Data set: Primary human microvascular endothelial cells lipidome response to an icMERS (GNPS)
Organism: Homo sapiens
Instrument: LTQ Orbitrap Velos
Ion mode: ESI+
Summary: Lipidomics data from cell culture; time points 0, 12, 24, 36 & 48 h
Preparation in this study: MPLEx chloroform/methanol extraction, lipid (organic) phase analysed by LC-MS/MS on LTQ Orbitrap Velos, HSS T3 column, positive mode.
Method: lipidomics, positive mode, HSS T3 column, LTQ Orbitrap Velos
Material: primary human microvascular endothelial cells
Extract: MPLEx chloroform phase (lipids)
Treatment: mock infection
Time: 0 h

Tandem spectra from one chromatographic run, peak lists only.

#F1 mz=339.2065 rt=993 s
95.0748 / 2, 109.1331 / 2, 149.1397 / 3, 151.1153 / 5, 165.1594 / 2, 217.1510 / 5, 247.3133 / 3, 265.2506 / 6, 275.2595 / 2, 283.1172 / 100, 293.2743 / 17, 303.2739 / 7, 321.2650 / 91, 322.3069 / 3

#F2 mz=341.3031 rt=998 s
135.1269 / 9, 149.1676 / 5, 151.1734 / 6, 163.0899 / 8, 201.1608 / 8, 219.1554 / 100, 267.3054 / 4, 281.2491 / 5, 285.2333 / 12, 299.2918 / 6, 305.2840 / 4, 313.3090 / 4, 323.2692 / 40, 324.3400 / 7

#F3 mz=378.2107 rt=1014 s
115.1544 / 9, 195.1806 / 33, 196.1591 / 12, 248.1802 / 11, 294.3539 / 8, 304.1779 / 9, 318.3456 / 10, 322.1570 / 10, 332.3276 / 12, 333.3737 / 33, 350.3817 / 18, 359.4317 / 10, 360.2894 / 100, 361.3047 / 36

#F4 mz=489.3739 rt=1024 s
105.0518 / 24, 119.0587 / 20, 209.1531 / 13, 229.0754 / 22, 247.1459 / 10, 265.1680 / 21, 293.1250 / 58, 369.1786 / 41, 377.2578 / 100, 383.1922 / 62, 433.2147 / 15, 471.3756 / 43, 472.3725 / 28, 480.7999 / 9

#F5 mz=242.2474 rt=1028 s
97.0971 / 7, 111.1459 / 8, 136.9850 / 7, 140.1346 / 6, 143.1434 / 7, 186.1108 / 6, 200.1865 / 17, 201.2221 / 8, 206.2086 / 45, 207.1832 / 45, 214.1960 / 12, 215.2230 / 14, 224.2321 / 100, 225.1373 / 71

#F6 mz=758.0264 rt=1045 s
184.0484 / 6, 281.2518 / 15, 282.2723 / 8, 339.9904 / 47, 646.5042 / 17, 671.6699 / 6, 697.4746 / 5, 713.6442 / 7, 722.5015 / 22, 739.2800 / 12, 740.5366 / 100, 741.6602 / 22, 747.0925 / 10, 749.1000 / 8

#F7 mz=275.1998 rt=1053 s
107.0719 / 26, 135.1389 / 11, 149.0922 / 32, 163.1304 / 12, 177.1960 / 14, 191.1570 / 62, 201.1315 / 10, 205.1317 / 32, 215.2248 / 10, 217.1171 / 14, 219.1179 / 30, 231.2052 / 9, 247.2371 / 9, 257.2055 / 100

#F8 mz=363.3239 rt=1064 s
109.1171 / 6, 123.1519 / 6, 133.1552 / 7, 137.1693 / 7, 151.1729 / 8, 177.2036 / 9, 195.1587 / 30, 235.2290 / 7, 247.2666 / 6, 257.2973 / 8, 305.2379 / 12, 307.2418 / 29, 345.3330 / 100, 346.3114 / 9

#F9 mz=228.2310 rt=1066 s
115.0939 / 2, 129.0229 / 4, 149.1378 / 3, 151.1298 / 2, 155.1917 / 2, 166.2163 / 6, 170.2048 / 5, 175.1857 / 38, 193.1398 / 98, 210.1302 / 33, 211.1467 / 100

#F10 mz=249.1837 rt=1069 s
109.1134 / 25, 123.1594 / 20, 135.1157 / 21, 137.1733 / 14, 149.1612 / 16, 151.1283 / 25, 161.1296 / 7, 165.1241 / 29, 175.1351 / 27, 179.1681 / 27, 193.1501 / 27, 203.2400 / 11, 207.1485 / 7, 231.1876 / 100

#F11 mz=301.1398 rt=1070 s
137.1340 / 6, 149.0864 / 16, 179.1488 / 7, 189.1312 / 19, 217.1129 / 100, 227.2238 / 7, 231.2047 / 7, 240.2493 / 5, 243.0995 / 12, 245.2770 / 29, 255.2412 / 15, 273.2154 / 9, 282.3378 / 9, 283.2548 / 58

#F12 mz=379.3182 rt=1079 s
95.0850 / 21, 109.1007 / 61, 123.1165 / 40, 135.1164 / 17, 137.0957 / 17, 137.1321 / 21, 149.0594 / 23, 149.1320 / 23, 151.1476 / 26, 257.1535 / 17, 343.2236 / 19, 343.2978 / 18, 361.3088 / 47, 379.3143 / 100

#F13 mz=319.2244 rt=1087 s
109.0845 / 6, 135.1708 / 9, 137.1304 / 9, 149.0577 / 27, 151.0992 / 21, 179.2299 / 15, 191.1721 / 6, 197.1269 / 18, 207.1590 / 7, 235.2828 / 6, 263.2192 / 12, 273.2437 / 8, 283.2327 / 6, 301.2544 / 100

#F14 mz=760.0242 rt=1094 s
184.0106 / 11, 227.2393 / 11, 309.3240 / 23, 340.0637 / 13, 342.0802 / 11, 647.5605 / 24, 699.2195 / 11, 725.6184 / 14, 729.9614 / 44, 730.6085 / 18, 741.6714 / 14, 742.6689 / 22, 743.6306 / 100, 751.8973 / 72

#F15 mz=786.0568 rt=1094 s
158.0325 / 6, 184.0726 / 100, 196.0582 / 6, 199.1311 / 8, 200.1328 / 9, 207.9968 / 32, 217.1948 / 6, 227.2000 / 6, 227.2177 / 6, 255.2307 / 18, 320.7723 / 6, 327.9879 / 6, 368.1748 / 6, 456.0473 / 6

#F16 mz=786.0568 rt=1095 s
184.0346 / 33, 208.1300 / 20, 592.3687 / 27, 601.5427 / 42, 645.5521 / 15, 673.6555 / 18, 674.4705 / 19, 699.4872 / 25, 716.4341 / 20, 726.6022 / 17, 756.3723 / 16, 767.4995 / 24, 768.7383 / 100, 769.6343 / 41

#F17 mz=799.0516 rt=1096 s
255.2751 / 64, 256.2695 / 10, 441.0274 / 10, 659.3118 / 43, 680.0735 / 11, 739.5756 / 34, 753.4682 / 29, 754.5392 / 16, 763.2706 / 15, 769.4488 / 21, 780.6693 / 20, 781.5668 / 100, 782.6216 / 46, 790.4967 / 28

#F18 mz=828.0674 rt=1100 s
340.0396 / 40, 452.2181 / 2, 453.9816 / 100, 635.4061 / 4, 759.7025 / 2, 797.5132 / 2, 809.9557 / 6, 811.0445 / 53, 811.7190 / 6, 819.3082 / 8

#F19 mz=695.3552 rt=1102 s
283.2994 / 7, 309.2625 / 9, 565.3024 / 5, 583.4209 / 6, 607.5896 / 6, 633.9276 / 6, 635.3076 / 6, 637.4174 / 18, 639.5276 / 6, 665.5499 / 5, 675.4028 / 5, 677.4319 / 29, 678.4689 / 28, 686.6475 / 100

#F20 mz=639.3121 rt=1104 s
181.0255 / 19, 337.0226 / 22, 338.0259 / 24, 339.0272 / 17, 369.1812 / 36, 393.0851 / 17, 394.0884 / 32, 395.0903 / 26, 471.1220 / 13, 526.1819 / 31, 527.1847 / 62, 582.2437 / 19, 583.2470 / 100, 611.3239 / 13

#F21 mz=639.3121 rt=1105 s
369.1806 / 3, 527.2109 / 3, 582.3396 / 21, 583.2573 / 100, 611.3520 / 23, 622.4256 / 3

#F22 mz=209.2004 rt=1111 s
56.9816 / 2, 121.1339 / 6, 125.1424 / 3, 135.1803 / 4, 139.1842 / 9, 149.0329 / 62, 153.1054 / 12, 163.2116 / 7, 167.0839 / 42, 191.1083 / 100

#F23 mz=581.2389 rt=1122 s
147.1166 / 5, 239.0464 / 6, 295.1087 / 3, 337.0229 / 29, 393.0855 / 44, 469.1167 / 22, 525.1790 / 98, 526.1823 / 6, 581.2411 / 100

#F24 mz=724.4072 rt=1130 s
255.2211 / 19, 283.2864 / 20, 539.4951 / 27, 637.5062 / 25, 638.3340 / 40, 661.6038 / 53, 664.3536 / 20, 666.4671 / 26, 689.4891 / 39, 693.0462 / 16, 694.9434 / 29, 706.6855 / 93, 707.6519 / 100, 715.8373 / 82

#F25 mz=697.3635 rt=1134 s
323.3896 / 33, 564.9746 / 11, 591.2597 / 29, 592.3177 / 10, 610.5715 / 12, 637.4359 / 46, 638.7058 / 20, 639.4015 / 100, 662.5279 / 8, 678.6205 / 13, 679.8060 / 52, 680.4610 / 47, 685.8942 / 10, 689.0670 / 12

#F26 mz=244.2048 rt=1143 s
166.9204 / 1, 168.8136 / 1, 198.1430 / 1, 199.2012 / 1, 200.8886 / 1, 201.1604 / 1, 244.2048 / 100

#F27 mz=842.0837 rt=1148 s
339.9684 / 43, 440.1406 / 2, 467.9966 / 100, 468.6601 / 3, 486.0259 / 12, 657.7188 / 4, 823.8962 / 5, 825.0253 / 61

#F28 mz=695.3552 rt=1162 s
171.2160 / 5, 227.2004 / 7, 309.2853 / 7, 583.5032 / 6, 589.5329 / 4, 635.5330 / 6, 637.5323 / 6, 639.4081 / 5, 665.0143 / 6, 676.9179 / 8, 677.8433 / 28, 678.6446 / 20, 686.5055 / 100, 687.1313 / 58

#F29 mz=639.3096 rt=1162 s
337.0227 / 3, 338.0265 / 3, 369.1814 / 14, 393.0853 / 4, 394.0887 / 7, 395.0905 / 6, 433.1526 / 3, 471.1224 / 3, 526.1824 / 13, 527.1852 / 31, 582.2441 / 21, 583.2475 / 100, 611.3245 / 11, 639.3135 / 21

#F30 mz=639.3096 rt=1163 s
369.1920 / 2, 527.2236 / 3, 582.4055 / 23, 583.2859 / 100, 611.3409 / 19, 622.4501 / 2

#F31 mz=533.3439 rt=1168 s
391.3652 / 13, 392.3528 / 100, 420.4857 / 9, 421.3958 / 27, 445.2744 / 9, 473.4223 / 19, 475.4171 / 15, 487.4670 / 11, 488.4756 / 12, 497.5177 / 12, 515.4312 / 84, 516.4171 / 34, 522.1093 / 9, 524.7543 / 41

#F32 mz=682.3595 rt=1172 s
255.2314 / 15, 637.3765 / 54, 664.8860 / 8, 665.5129 / 100, 666.1264 / 3, 673.7994 / 3

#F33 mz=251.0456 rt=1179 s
95.1051 / 6, 109.1019 / 7, 123.1070 / 24, 125.1090 / 8, 139.1321 / 8, 149.1365 / 9, 163.1056 / 7, 167.2146 / 20, 177.2206 / 8, 179.2088 / 5, 191.1043 / 7, 195.2116 / 11, 209.2165 / 6, 233.1702 / 100

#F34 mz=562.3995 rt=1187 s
283.2894 / 20, 450.3582 / 5, 475.4345 / 5, 476.4106 / 6, 499.3312 / 5, 504.4553 / 5, 517.4705 / 5, 527.3777 / 4, 532.2154 / 7, 543.6168 / 4, 544.5133 / 17, 545.3929 / 9, 553.8760 / 100, 554.5207 / 18

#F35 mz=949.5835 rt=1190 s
251.0222 / 7, 307.0761 / 12, 363.1246 / 54, 419.1859 / 50, 475.2618 / 100

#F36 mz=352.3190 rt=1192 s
95.0850 / 100, 97.1007 / 19, 109.1007 / 77, 121.1008 / 24, 123.1164 / 50, 127.0723 / 32, 135.1165 / 21, 137.1321 / 23, 142.1586 / 24, 239.1972 / 35, 307.2984 / 19, 317.2829 / 40, 335.2935 / 97, 352.3235 / 63

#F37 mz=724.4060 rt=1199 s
364.4004 / 17, 638.5172 / 21, 643.6110 / 24, 650.5101 / 29, 661.4725 / 39, 667.8543 / 25, 675.6447 / 18, 679.4882 / 26, 689.5454 / 21, 694.8737 / 39, 705.8528 / 42, 706.7056 / 100, 707.5651 / 100, 716.1439 / 48

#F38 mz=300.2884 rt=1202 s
95.0851 / 19, 97.1007 / 6, 109.1009 / 13, 123.1168 / 7, 137.1323 / 6, 140.1426 / 11, 239.2376 / 13, 239.9973 / 4, 263.7345 / 6, 272.2924 / 7, 282.2784 / 66, 282.3145 / 20, 283.2622 / 100, 300.2917 / 85

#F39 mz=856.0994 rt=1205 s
340.0142 / 31, 436.0258 / 6, 480.7252 / 2, 482.0787 / 100, 482.6877 / 3, 500.0997 / 24, 837.5719 / 3, 838.5438 / 8, 839.1952 / 34

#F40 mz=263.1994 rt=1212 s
135.1265 / 17, 137.1535 / 8, 149.1081 / 19, 151.0809 / 11, 161.0743 / 10, 163.1666 / 11, 165.1428 / 9, 175.0946 / 16, 177.1425 / 8, 179.1419 / 13, 189.0801 / 12, 193.2366 / 7, 207.1525 / 7, 245.2175 / 100

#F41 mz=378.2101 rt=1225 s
123.1158 / 63, 140.0058 / 59, 153.0003 / 51, 154.9677 / 50, 213.0936 / 51, 360.3226 / 100

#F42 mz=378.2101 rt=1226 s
97.1299 / 10, 151.1075 / 7, 195.1736 / 14, 248.1833 / 7, 305.2542 / 14, 318.2526 / 7, 321.2454 / 8, 322.2870 / 17, 333.3752 / 19, 342.3339 / 7, 343.3449 / 8, 360.3879 / 100, 361.3847 / 65, 363.3097 / 6

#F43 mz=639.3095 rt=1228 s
337.0226 / 3, 338.0261 / 3, 369.1814 / 12, 393.0851 / 4, 394.0887 / 8, 395.0905 / 6, 471.1220 / 2, 510.3680 / 3, 526.1823 / 12, 527.1852 / 29, 582.2441 / 21, 583.2473 / 100, 611.3244 / 9, 639.3120 / 21

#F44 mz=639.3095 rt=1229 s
527.2131 / 3, 582.3696 / 20, 583.2677 / 100, 584.0003 / 2, 594.4662 / 2, 611.3735 / 16

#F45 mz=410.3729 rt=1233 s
256.2541 / 4, 289.2438 / 9, 350.3527 / 10, 351.2282 / 7, 352.3728 / 33, 354.3133 / 7, 355.2451 / 4, 364.2997 / 6, 365.3605 / 11, 369.0708 / 29, 374.3641 / 10, 375.3875 / 5, 392.3882 / 100, 393.2971 / 43

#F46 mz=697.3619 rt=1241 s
305.2318 / 8, 323.3922 / 29, 340.1797 / 10, 610.4905 / 20, 637.5571 / 25, 638.5716 / 13, 639.3889 / 100, 651.5317 / 5, 652.5378 / 7, 678.9952 / 4, 679.7557 / 14, 680.5485 / 45, 685.7654 / 6, 688.7230 / 12

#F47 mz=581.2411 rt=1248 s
147.1167 / 4, 239.0464 / 6, 295.1087 / 3, 337.0230 / 28, 393.0856 / 44, 394.0886 / 2, 469.1167 / 22, 525.1791 / 100, 526.1824 / 8, 581.2413 / 100

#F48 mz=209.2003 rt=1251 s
121.1595 / 2, 135.0727 / 3, 137.0840 / 2, 139.1427 / 9, 149.0403 / 59, 151.1286 / 4, 153.1594 / 5, 167.0036 / 38, 182.1991 / 10, 191.1216 / 100

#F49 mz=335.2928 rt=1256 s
109.1162 / 8, 149.0970 / 10, 151.1518 / 8, 165.0948 / 9, 195.2039 / 7, 209.2110 / 10, 235.2272 / 9, 251.2465 / 9, 279.2091 / 9, 289.3049 / 9, 299.2489 / 19, 301.3264 / 7, 317.3015 / 100, 318.3295 / 6

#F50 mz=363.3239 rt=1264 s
109.0866 / 6, 149.1140 / 4, 179.2248 / 5, 193.1603 / 7, 207.0949 / 4, 221.2695 / 4, 235.2822 / 9, 261.2690 / 5, 277.2278 / 9, 307.1770 / 10, 319.3450 / 7, 327.3394 / 7, 345.3194 / 100, 346.2693 / 6

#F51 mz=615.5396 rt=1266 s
140.1103 / 3, 364.3116 / 3, 460.3911 / 6, 475.4129 / 3, 476.4255 / 39, 477.3958 / 5, 502.4682 / 12, 503.4423 / 100, 504.3849 / 14, 597.3971 / 4, 598.4377 / 5, 606.9022 / 6

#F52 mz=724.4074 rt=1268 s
364.3293 / 31, 629.6407 / 14, 637.5026 / 33, 638.4147 / 21, 661.3552 / 56, 665.5381 / 20, 666.6005 / 18, 689.5417 / 22, 690.5651 / 46, 692.6810 / 24, 706.7487 / 100, 707.6138 / 89, 713.3446 / 40, 715.9183 / 50

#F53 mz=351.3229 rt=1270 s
109.0907 / 12, 123.0747 / 8, 127.0757 / 11, 149.1850 / 7, 151.0996 / 12, 191.2176 / 10, 229.1302 / 5, 239.2194 / 62, 293.1433 / 9, 295.2473 / 11, 315.2689 / 16, 333.3351 / 100, 334.2379 / 6, 335.3734 / 5

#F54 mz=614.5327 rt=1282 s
140.1553 / 4, 363.4055 / 2, 460.4413 / 10, 475.4348 / 28, 501.5332 / 8, 502.4490 / 100, 599.5313 / 3

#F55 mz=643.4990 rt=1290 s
140.1067 / 13, 309.2784 / 4, 377.2527 / 12, 378.2604 / 13, 445.3145 / 98, 475.3126 / 21, 489.3773 / 22, 490.3843 / 6, 501.3777 / 10, 531.3745 / 69, 557.4391 / 48, 570.4438 / 8, 587.4373 / 4, 643.4998 / 100

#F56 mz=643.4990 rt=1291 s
309.2342 / 3, 378.2577 / 9, 445.3302 / 11, 475.3394 / 7, 489.4197 / 3, 490.3873 / 14, 501.3304 / 6, 531.3798 / 100, 532.0992 / 3, 557.4536 / 37, 587.4663 / 8, 613.4873 / 13, 625.5291 / 5, 634.8895 / 4

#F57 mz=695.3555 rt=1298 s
283.3478 / 15, 291.3033 / 7, 307.3206 / 8, 308.3253 / 5, 475.4263 / 5, 583.4894 / 6, 632.6722 / 4, 635.5141 / 7, 637.5684 / 4, 639.4008 / 7, 663.6527 / 6, 677.8730 / 25, 678.5706 / 36, 686.7400 / 100

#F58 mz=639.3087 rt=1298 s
337.0228 / 2, 338.0258 / 3, 369.1817 / 5, 393.0855 / 4, 394.0887 / 8, 395.0906 / 7, 471.1219 / 3, 510.3678 / 3, 526.1825 / 14, 527.1851 / 30, 582.2443 / 22, 583.2473 / 100, 611.3255 / 3, 639.3104 / 17

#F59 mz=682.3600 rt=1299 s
295.2623 / 3, 337.0226 / 9, 393.0852 / 18, 469.1165 / 5, 525.1786 / 39, 581.2406 / 100, 637.3039 / 14

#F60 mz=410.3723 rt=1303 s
337.1914 / 5, 350.3814 / 7, 352.3430 / 80, 353.3145 / 6, 354.3793 / 9, 355.0727 / 5, 364.4061 / 9, 365.4227 / 13, 369.0458 / 28, 374.3600 / 16, 391.4632 / 14, 392.3726 / 100, 393.3395 / 36, 395.4005 / 6

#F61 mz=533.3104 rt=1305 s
309.2746 / 13, 392.3317 / 10, 421.3138 / 13, 473.3215 / 2, 475.4711 / 3, 477.3682 / 3, 497.3634 / 25, 503.2752 / 4, 515.3366 / 18, 516.3622 / 7, 524.9014 / 100

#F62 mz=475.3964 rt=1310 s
209.1988 / 2, 321.2869 / 12, 363.2889 / 47, 364.2737 / 4, 401.2583 / 2, 403.4091 / 3, 419.2197 / 73, 419.8866 / 2, 457.3677 / 5, 460.3999 / 11, 461.4050 / 2, 466.4950 / 3, 475.4035 / 100

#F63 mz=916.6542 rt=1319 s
309.3017 / 46, 335.2894 / 2, 353.3573 / 5, 441.2504 / 5, 485.2941 / 3, 591.5441 / 3, 637.4731 / 12, 855.8644 / 3, 856.7181 / 9, 898.3973 / 3, 899.7121 / 100

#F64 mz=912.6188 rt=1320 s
309.2725 / 33, 538.1116 / 11, 539.2187 / 2, 556.1207 / 3, 851.6033 / 2, 852.6691 / 4, 895.5922 / 100, 896.2328 / 3

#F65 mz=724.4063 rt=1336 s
291.1756 / 19, 364.3587 / 37, 590.7372 / 19, 626.7312 / 25, 638.3022 / 42, 661.3914 / 58, 666.5699 / 29, 679.5965 / 21, 689.5989 / 26, 690.6241 / 26, 706.7119 / 92, 707.5754 / 100, 715.4368 / 31, 716.2491 / 38

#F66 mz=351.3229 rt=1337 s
123.1370 / 8, 127.1345 / 15, 149.0902 / 6, 165.1240 / 7, 191.2206 / 12, 239.1725 / 83, 266.9647 / 4, 275.3282 / 4, 293.2725 / 12, 295.1599 / 7, 309.3404 / 6, 315.3854 / 15, 333.2927 / 100, 334.2437 / 8

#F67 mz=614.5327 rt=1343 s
140.1173 / 3, 363.3713 / 2, 460.4950 / 10, 475.4804 / 30, 501.5896 / 10, 502.4919 / 100, 503.4248 / 5, 596.5461 / 3, 599.5988 / 3

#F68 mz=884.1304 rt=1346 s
97.1007 / 4, 107.0851 / 3, 125.0958 / 11, 153.0908 / 3, 283.0181 / 3, 340.0040 / 100, 510.0977 / 4, 528.1083 / 5

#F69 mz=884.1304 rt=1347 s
339.9792 / 15, 482.1259 / 2, 510.0717 / 100, 528.0892 / 25, 854.2056 / 6, 866.0951 / 2, 867.0601 / 12, 867.7183 / 2

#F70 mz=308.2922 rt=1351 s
97.0927 / 9, 109.1187 / 13, 123.1342 / 12, 151.1440 / 15, 155.1418 / 9, 179.1716 / 11, 193.1997 / 7, 207.2027 / 10, 235.1266 / 7, 251.2292 / 17, 253.2480 / 12, 273.2829 / 31, 277.3067 / 7, 291.2871 / 100

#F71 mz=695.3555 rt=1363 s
283.3458 / 7, 307.3093 / 4, 387.1174 / 6, 475.4355 / 7, 621.6161 / 5, 632.6130 / 4, 635.0192 / 9, 635.6505 / 34, 639.4512 / 10, 659.4464 / 5, 665.5139 / 8, 677.8079 / 40, 678.6144 / 95, 686.9125 / 100

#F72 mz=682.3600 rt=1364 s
239.0462 / 2, 295.2619 / 2, 337.0226 / 9, 393.0853 / 18, 469.1162 / 6, 525.1785 / 38, 581.2407 / 100, 637.3040 / 14

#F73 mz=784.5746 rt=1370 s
309.2974 / 44, 353.2487 / 3, 441.3004 / 3, 724.5790 / 4, 766.9221 / 11, 767.6129 / 100, 775.6308 / 4

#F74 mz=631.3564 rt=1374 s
492.4253 / 24, 501.4670 / 14, 518.4831 / 69, 519.5685 / 51, 545.8002 / 24, 546.4100 / 100, 555.3614 / 20, 573.4981 / 51, 585.6851 / 42, 601.4536 / 21, 612.7747 / 38, 613.5718 / 95, 614.5069 / 61, 619.9818 / 21

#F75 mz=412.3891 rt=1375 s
141.0998 / 10, 159.1993 / 11, 227.0956 / 10, 239.0286 / 21, 283.2505 / 7, 349.3634 / 7, 352.4112 / 6, 354.3709 / 20, 356.3438 / 20, 367.3269 / 13, 376.3837 / 52, 377.3951 / 13, 394.2936 / 100, 395.3248 / 65

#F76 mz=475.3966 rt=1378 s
321.3036 / 10, 363.2575 / 33, 364.2151 / 5, 401.2280 / 3, 403.3604 / 4, 419.2149 / 100, 419.9478 / 3, 457.3508 / 4, 460.3877 / 9

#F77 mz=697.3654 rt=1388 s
133.0855 / 10, 309.2777 / 100, 310.2813 / 66

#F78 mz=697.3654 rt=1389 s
309.3040 / 24, 310.3134 / 14, 323.3903 / 4, 610.5107 / 5, 637.4242 / 5, 639.4000 / 4, 662.5928 / 2, 679.4911 / 38, 680.5152 / 100

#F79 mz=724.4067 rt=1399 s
291.1547 / 16, 297.2867 / 19, 309.2603 / 38, 310.3280 / 32, 364.2403 / 33, 539.5751 / 15, 638.4283 / 23, 661.3856 / 30, 664.6531 / 15, 679.6188 / 16, 689.6017 / 26, 706.6090 / 48, 707.6046 / 87, 715.6509 / 100

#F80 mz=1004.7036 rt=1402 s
309.2570 / 48, 335.3412 / 4, 353.3883 / 7, 397.2792 / 3, 441.3076 / 4, 485.3524 / 3, 679.5847 / 4, 899.7258 / 2, 943.6991 / 3, 944.7498 / 2, 986.5432 / 5, 987.7597 / 100

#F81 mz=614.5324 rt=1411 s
140.1430 / 14, 363.2722 / 1, 427.3036 / 2, 460.4112 / 5, 475.3977 / 7, 484.3625 / 2, 501.4133 / 3, 502.4110 / 9, 542.4897 / 1, 581.4616 / 1, 596.4866 / 11, 599.5149 / 1, 614.5338 / 100

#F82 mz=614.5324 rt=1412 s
140.0977 / 4, 363.2722 / 3, 460.3763 / 11, 475.4016 / 27, 476.4514 / 4, 501.5385 / 9, 502.4143 / 100, 503.3988 / 14, 596.4991 / 58, 597.4523 / 11, 599.6027 / 3

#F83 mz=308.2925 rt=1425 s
109.1239 / 8, 123.1349 / 9, 137.1539 / 8, 151.1603 / 10, 179.1902 / 8, 183.1936 / 11, 197.1830 / 7, 207.2061 / 9, 211.2206 / 7, 225.2016 / 10, 253.2265 / 8, 263.3050 / 14, 273.2910 / 20, 291.3106 / 100

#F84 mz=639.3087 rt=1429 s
337.0227 / 2, 338.0263 / 3, 339.0277 / 2, 393.0851 / 4, 394.0884 / 8, 395.0909 / 7, 470.1194 / 2, 471.1217 / 2, 525.1780 / 2, 526.1823 / 14, 527.1848 / 28, 582.2440 / 23, 583.2470 / 100, 639.3101 / 16

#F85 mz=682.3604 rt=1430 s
393.0847 / 4, 525.1785 / 17, 581.2407 / 100, 637.3036 / 52

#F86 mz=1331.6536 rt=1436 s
352.0839 / 26, 567.5085 / 20, 695.6346 / 54, 777.5978 / 20, 833.4849 / 18, 872.7530 / 19, 911.9473 / 37, 1013.5677 / 28, 1032.3541 / 35, 1245.1093 / 19, 1274.6794 / 25, 1295.6727 / 26, 1297.0182 / 42, 1314.0250 / 100

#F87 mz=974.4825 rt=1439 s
309.3601 / 78, 335.2030 / 12, 559.5559 / 10, 561.2863 / 18, 637.3528 / 100, 656.8219 / 28, 657.5195 / 15, 658.2618 / 10, 659.4114 / 39, 708.6897 / 19, 813.2791 / 26, 943.1104 / 19, 956.7618 / 23, 957.7845 / 41

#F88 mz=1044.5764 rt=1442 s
103.8721 / 5, 133.0867 / 7, 171.1375 / 93, 199.1329 / 15, 227.2001 / 100, 283.2638 / 18, 309.2777 / 32, 317.0953 / 6, 346.2702 / 6, 404.8852 / 5, 455.7063 / 5, 473.2628 / 6, 690.7010 / 6, 766.2313 / 6

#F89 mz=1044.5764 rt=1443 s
227.1911 / 8, 283.3083 / 6, 309.2659 / 16, 741.4727 / 5, 765.5906 / 4, 879.8055 / 3, 943.5193 / 3, 953.8438 / 4, 983.6519 / 4, 984.8293 / 3, 1008.6804 / 9, 1009.7119 / 19, 1027.5354 / 100, 1028.3002 / 6

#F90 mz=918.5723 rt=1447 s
149.9898 / 6, 171.1375 / 22, 172.1402 / 7, 227.1995 / 39, 228.2031 / 10, 309.2775 / 24, 310.2819 / 20, 311.2849 / 8, 337.0217 / 24, 393.0851 / 26, 469.1189 / 7, 525.1789 / 48, 581.2401 / 100, 918.5811 / 60

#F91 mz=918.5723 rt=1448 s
227.2021 / 2, 309.3074 / 2, 581.2743 / 3, 637.3199 / 100, 831.6319 / 3, 900.6837 / 3, 901.7693 / 10
